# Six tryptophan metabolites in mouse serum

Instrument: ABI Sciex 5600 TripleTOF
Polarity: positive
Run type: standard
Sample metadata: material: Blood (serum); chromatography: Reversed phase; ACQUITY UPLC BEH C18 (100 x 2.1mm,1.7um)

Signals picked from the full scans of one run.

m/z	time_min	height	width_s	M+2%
393.1828	8.75	1.9e2	12	-
186.9809	8.75	1.8e2	17	-
69.0112	8.75	1.8e2	78	-
307.1525	8.75	1.5e2	29	-
387.1990	8.75	1.4e2	45	-
459.2573	8.75	1.3e2	50	-
309.2047	8.75	1.1e2	26	-
119.0861	8.75	1.1e2	59	-
251.1259	8.75	1.1e2	24	-
267.8999	8.75	9.8e1	26	-
151.0351	8.75	8.4e1	57	-
140.9611	8.75	8.4e1	19	-
89.5066	8.75	6.2e1	71	-
103.9567	8.75	6.1e1	14	-
184.1150	8.79	7.4e2	10	-
417.2086	8.79	1.4e2	33	-
325.1610	8.79	1.2e2	31	-
425.3104	8.83	1.4e2	45	-
199.1301	8.83	1.2e2	33	-
184.8843	8.83	5.2e1	12	-
469.0028	8.87	6.3e2	7	-
309.1285	8.87	1.6e2	33	-
235.1303	8.87	1.5e2	12	-
209.9329	8.87	1.4e2	17	-
371.1992	8.87	1.1e2	29	-
489.3043	8.87	1.1e2	33	-
445.2756	8.87	9.7e1	19	-
153.0519	8.87	9.2e1	43	-
182.9839	8.87	7.7e1	29	-
117.9570	8.87	5.4e1	12	-
329.1932	8.91	5.0e2	21	-
190.9335	8.91	3.7e2	24	-
401.2142	8.91	3.1e2	10	-
239.0878	8.91	2.6e2	19	-
425.3032	8.91	2.4e2	21	-
187.9244	8.91	1.7e2	12	-
70.9916	8.91	1.5e2	21	-
193.1209	8.91	1.4e2	50	-
62.0234	8.91	1.2e2	40	-
275.1624	8.91	1.1e2	12	-
